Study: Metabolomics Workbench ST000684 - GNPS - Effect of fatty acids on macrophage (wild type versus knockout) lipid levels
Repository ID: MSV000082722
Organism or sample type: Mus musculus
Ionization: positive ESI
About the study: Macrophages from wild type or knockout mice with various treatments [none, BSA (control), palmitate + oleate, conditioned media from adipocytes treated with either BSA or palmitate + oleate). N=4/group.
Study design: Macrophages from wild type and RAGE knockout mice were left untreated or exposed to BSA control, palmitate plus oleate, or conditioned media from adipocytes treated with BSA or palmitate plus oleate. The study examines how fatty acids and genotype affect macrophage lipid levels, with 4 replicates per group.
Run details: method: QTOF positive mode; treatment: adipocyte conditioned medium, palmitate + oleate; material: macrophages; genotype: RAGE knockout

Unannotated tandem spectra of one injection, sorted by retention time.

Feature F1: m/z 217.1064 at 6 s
strong (>30%): 217.102 98.974
medium (5-30%): 158.011 175.982 157.016 173.081 155.068 200.126
weak (<5%): 129.066 200.166 159.028 154.089 115.960 111.043 97.990 182.082 157.971 171.109

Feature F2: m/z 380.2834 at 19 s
strong (>30%): 102.127
medium (5-30%): 251.043 363.306 195.121
weak (<5%): 338.967 60.082 149.022

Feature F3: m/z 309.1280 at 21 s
strong (>30%): 174.056 128.052 263.119
medium (5-30%): 177.098 136.074 91.054 146.062 100.037 292.105 164.050
weak (<5%): 113.028 162.091 145.076 291.151 137.046 59.063 87.026 84.079

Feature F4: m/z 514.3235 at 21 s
strong (>30%): 514.317
medium (5-30%): 215.128 479.282 497.294 259.155 303.179
weak (<5%): 347.208 113.059 435.258 247.135 433.007 479.196 133.085 391.227 236.035 197.120 505.798 291.162

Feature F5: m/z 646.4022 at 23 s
strong (>30%): 646.403
medium (5-30%): 215.129 300.947 302.944 284.969 564.920 611.371
weak (<5%): 466.955 482.902 218.945 136.939 260.927 464.954 318.921 629.373 611.352 366.977 220.941

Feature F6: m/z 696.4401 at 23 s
strong (>30%): 679.411 532.945 300.946 284.972 546.957 532.987 292.878 581.539 450.982
medium (5-30%): 448.978 286.973 294.873 276.899 500.871 376.933 661.418 133.084 532.798

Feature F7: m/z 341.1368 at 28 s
strong (>30%): 309.155 306.133 59.063 228.200 323.204 208.106 167.081 305.210 229.048 324.213 281.130 228.099 323.265 324.134 259.134 324.169 253.084 243.121

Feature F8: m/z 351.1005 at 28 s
strong (>30%): 351.103 334.215
medium (5-30%): 316.193 333.205 293.155
weak (<5%): 291.123 334.176 292.204 251.141 250.152 268.166 247.088 278.167 316.225 333.224 260.140 304.193 269.134

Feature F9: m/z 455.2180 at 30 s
strong (>30%): 455.216
medium (5-30%): 69.046 387.178
weak (<5%): 376.259 395.196 121.067 105.073 228.197 438.240 392.232 336.179 423.223 420.252 105.065 372.942 353.203 279.133 438.225

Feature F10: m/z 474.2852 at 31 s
strong (>30%): 474.282 88.113
medium (5-30%): 414.207
weak (<5%): 88.076 387.179 99.094 59.064 415.210 457.240

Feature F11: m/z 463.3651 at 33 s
strong (>30%): 463.364 88.113
medium (5-30%): 376.260

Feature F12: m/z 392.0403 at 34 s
strong (>30%): 375.248 376.257 149.023
medium (5-30%): 150.028 343.253 357.226 374.248 292.200 375.197 205.085 343.203 375.056 291.156 167.030 127.084 57.076 275.162 279.154

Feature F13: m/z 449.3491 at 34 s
strong (>30%): 449.350
medium (5-30%): 74.098 376.259
weak (<5%): 415.327

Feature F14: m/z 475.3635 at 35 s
strong (>30%): 475.365 376.259
medium (5-30%): 415.212 88.113 100.112 387.185
weak (<5%): 59.063 416.215 89.115 89.071 119.088 88.076 363.172

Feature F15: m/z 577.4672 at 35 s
strong (>30%): 202.217 577.467
medium (5-30%): 337.121
weak (<5%): 142.159 201.160 184.206

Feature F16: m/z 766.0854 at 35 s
strong (>30%): 393.286 376.263 454.164 391.273 376.248
medium (5-30%): 437.182 410.173 453.172 390.277 398.233 438.186 398.253 704.142 374.257 391.327 391.249 377.278 352.279

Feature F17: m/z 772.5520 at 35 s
strong (>30%): 772.544 378.264 379.267 395.293 377.263 398.238 396.289
medium (5-30%): 394.288 380.270 376.260 755.511 397.297 755.536 393.288
weak (<5%): 415.212 414.223 399.255

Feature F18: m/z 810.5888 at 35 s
strong (>30%): 435.319 434.314
medium (5-30%): 425.135
weak (<5%): 376.260

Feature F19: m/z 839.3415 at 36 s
strong (>30%): 464.369 463.365 453.168
medium (5-30%): 425.134 839.340
weak (<5%): 88.113

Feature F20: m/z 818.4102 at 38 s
strong (>30%): 415.211 432.240 818.410
medium (5-30%): 387.180 404.206 119.086
weak (<5%): 281.141 633.575

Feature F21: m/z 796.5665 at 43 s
strong (>30%): 421.317 376.260 796.559
weak (<5%): 393.285

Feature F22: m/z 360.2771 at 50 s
strong (>30%): 163.075
medium (5-30%): 343.154 105.034

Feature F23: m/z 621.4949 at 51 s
strong (>30%): 621.493 230.247
weak (<5%): 231.253 392.253 361.279

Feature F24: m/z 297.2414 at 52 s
strong (>30%): 149.023 150.027 280.163 297.242 279.233
medium (5-30%): 206.089 183.138 261.219 251.239 205.086
weak (<5%): 265.179 233.227 280.201 196.919 109.099 238.159 153.132 121.028

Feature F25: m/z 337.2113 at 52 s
strong (>30%): 59.063
medium (5-30%): 216.947
weak (<5%): 119.083 279.088 319.178 254.142 319.276 319.210 123.076

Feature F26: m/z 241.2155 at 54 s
strong (>30%): 98.976 140.001 180.979
medium (5-30%): 159.033 158.996 200.061 181.024 200.023 223.169 99.011
weak (<5%): 123.115 54.988 199.074 223.149 135.115 67.057 199.127

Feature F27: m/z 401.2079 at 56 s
strong (>30%): 401.209 59.063
medium (5-30%): 88.113
weak (<5%): 384.279 296.960 89.116 341.092 383.287 383.316

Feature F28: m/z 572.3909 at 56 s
strong (>30%): 230.247
medium (5-30%): 274.275 572.398 555.411 294.203 490.290 205.086 149.022 411.179 387.290 415.258
weak (<5%): 279.147 279.163 221.115 133.085 537.397 452.206 275.281

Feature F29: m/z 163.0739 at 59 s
strong (>30%): 163.076 105.034 77.039
weak (<5%): 51.026 107.049 120.080 89.063 135.076

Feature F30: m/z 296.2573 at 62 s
strong (>30%): 296.256 149.023
medium (5-30%): 279.158 205.085
weak (<5%): 121.029

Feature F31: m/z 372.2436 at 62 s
strong (>30%): 372.242 312.221
medium (5-30%): 264.165 269.267 355.108 282.209 310.206 337.277 59.063
weak (<5%): 355.285 280.199 294.209 268.261 355.244 305.217 60.082 319.256 277.244

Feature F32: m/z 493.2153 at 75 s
strong (>30%): 493.217
medium (5-30%): 476.299 375.134 364.171 415.164 420.238 447.359 363.178 419.359 476.323 475.296 375.151 452.287 307.109 452.308
weak (<5%): 335.119 435.125 59.062

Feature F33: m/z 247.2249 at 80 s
strong (>30%): 247.226
medium (5-30%): 188.088 230.143 57.070 71.087 170.089 121.007 230.184 229.181
weak (<5%): 156.065 102.059 101.066 59.064

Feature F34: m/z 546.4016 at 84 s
strong (>30%): 546.402 529.373
medium (5-30%): 184.073 403.231
weak (<5%): 529.194 291.234 247.204 133.086 335.259 177.110 485.208 89.060 209.115 121.065 359.207 165.091 528.333 529.256

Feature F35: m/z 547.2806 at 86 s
strong (>30%): 547.277 530.378 184.072
medium (5-30%): 404.236 59.063 292.235 383.143 185.075 403.231 133.086 529.349 291.235
weak (<5%): 165.089 247.204 530.268 121.064 425.159 89.061

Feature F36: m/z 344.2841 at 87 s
strong (>30%): 327.078
medium (5-30%): 295.227 309.283 327.255 284.298 327.003 215.025 277.217 251.000 98.986 233.036 251.046
weak (<5%): 327.025 119.085 303.150 152.060 120.102 174.990

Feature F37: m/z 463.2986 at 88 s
strong (>30%): 88.113 446.298
medium (5-30%): 302.218 428.299 454.837 376.268 454.820 301.137 301.214 59.063 177.106 446.108 385.154 133.083 430.096
weak (<5%): 342.008 300.265 121.101

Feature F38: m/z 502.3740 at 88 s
strong (>30%): 502.370 485.345
medium (5-30%): 359.207 361.275 443.275 291.233
weak (<5%): 133.086 247.205 165.090 313.274 484.280 89.060 177.111 121.065 319.280 335.257 209.122 147.080

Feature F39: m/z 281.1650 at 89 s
strong (>30%): 151.028 150.026 149.023
medium (5-30%): 281.166 207.090 206.088
weak (<5%): 122.032 123.033 121.027 205.084 151.085

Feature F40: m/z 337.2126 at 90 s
strong (>30%): 59.062 337.214
weak (<5%): 320.284 279.100 320.207 254.147

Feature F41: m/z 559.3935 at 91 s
strong (>30%): 559.399
medium (5-30%): 59.061 281.297 292.159 499.246
weak (<5%): 499.177 184.077 304.236 412.312 542.337 499.166 201.113 301.141 71.064 524.365 475.998 292.170 501.347

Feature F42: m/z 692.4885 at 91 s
strong (>30%): 692.492
medium (5-30%): 414.336 577.523 675.472 397.313
weak (<5%): 675.336 518.316 379.299 305.248 184.072 283.255 413.259 675.358 632.329 675.415 632.363 301.142 414.290

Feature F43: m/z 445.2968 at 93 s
strong (>30%): 301.214 445.299
medium (5-30%): 319.226 59.063
weak (<5%): 149.131 217.116 428.336 191.106 301.148 392.322 135.118 410.297 205.194 121.103

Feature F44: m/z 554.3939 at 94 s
strong (>30%): 496.339
medium (5-30%): 554.391 184.072 478.329
weak (<5%): 104.106

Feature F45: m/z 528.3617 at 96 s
strong (>30%): 528.361
medium (5-30%): 469.284 387.288 339.291
weak (<5%): 345.298 104.109 511.219 86.097 526.671 498.794 250.184 511.483 340.289 289.278 484.182 492.259 478.332 131.008

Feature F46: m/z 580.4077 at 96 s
strong (>30%): 522.356 184.073 580.402
medium (5-30%): 301.141 302.145
weak (<5%): 504.350

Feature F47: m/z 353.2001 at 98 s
strong (>30%): 293.178
medium (5-30%): 353.203
weak (<5%): 294.184 312.152

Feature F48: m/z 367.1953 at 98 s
strong (>30%): 367.196
medium (5-30%): 88.112
weak (<5%): 89.116 322.309 279.159 231.066 308.152 191.033 104.999 349.303 271.095 335.271 149.023 301.139 197.066 145.036 155.014 152.012

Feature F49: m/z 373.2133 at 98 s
strong (>30%): 373.211
medium (5-30%): 284.267 283.261
weak (<5%): 356.284 291.241 324.257 338.306 59.062 263.241 306.253

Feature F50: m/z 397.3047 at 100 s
strong (>30%): 397.309 277.200
medium (5-30%): 361.302 379.295 337.240 379.321 337.259 157.097 303.311 295.208 296.162 171.116
weak (<5%): 380.295 369.319 308.270 361.279 199.147 337.311

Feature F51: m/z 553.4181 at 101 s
strong (>30%): 299.196 553.420 493.247
medium (5-30%): 432.190 412.300 510.248 510.270 495.244
weak (<5%): 431.192 477.228 390.319 493.150 426.738 510.301 184.070 164.013 313.281 293.179

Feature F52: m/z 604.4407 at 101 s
strong (>30%): 604.434
medium (5-30%): 587.430 587.398 301.143 485.252 544.331 569.398 441.313 279.161 326.265
weak (<5%): 302.143 227.128 544.357 587.359 133.085 441.340 273.016 177.114

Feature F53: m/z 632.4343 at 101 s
strong (>30%): 572.333
medium (5-30%): 570.391 469.345 184.072 614.365 572.390 597.399 573.333 615.399 441.321 354.306 359.158 441.311 378.148 261.052 574.385 574.316 573.361

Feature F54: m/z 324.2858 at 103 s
strong (>30%): 324.288 149.023 279.159
medium (5-30%): 205.086 223.106 265.159 307.269 271.223 289.172 147.112 181.068 279.098 107.047
weak (<5%): 282.180 283.242 195.105 251.163 163.036

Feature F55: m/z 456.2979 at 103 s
strong (>30%): 456.301 315.280
medium (5-30%): 438.290 314.278
weak (<5%): 284.281 313.265 439.355 421.361 313.284 336.246 415.263 439.288 374.213 421.329 395.242 59.065 327.298 355.216

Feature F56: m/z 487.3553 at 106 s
strong (>30%): 487.356
medium (5-30%): 383.191 59.061
weak (<5%): 367.185 301.143 469.322 273.275 427.253 426.253 209.082 313.200 175.144 385.176 383.214 59.068 88.115 209.116 470.385

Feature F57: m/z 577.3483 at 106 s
strong (>30%): 299.193 577.353
medium (5-30%): 281.175 299.209 560.384 349.210 457.201 517.193 301.135 560.302 301.149 59.066 298.271 516.175 280.161 541.366 239.233 207.091

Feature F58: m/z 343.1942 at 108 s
strong (>30%): 343.195 284.267
medium (5-30%): 283.263 302.146
weak (<5%): 163.074 301.140 325.186

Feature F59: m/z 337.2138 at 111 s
strong (>30%): 59.063 337.215
medium (5-30%): 320.285 279.093 319.199
weak (<5%): 254.151 319.289 302.231 295.200

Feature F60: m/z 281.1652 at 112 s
strong (>30%): 151.028 150.025 149.023 281.167
medium (5-30%): 207.092 206.090
weak (<5%): 84.082 121.028 239.150 122.031 123.034
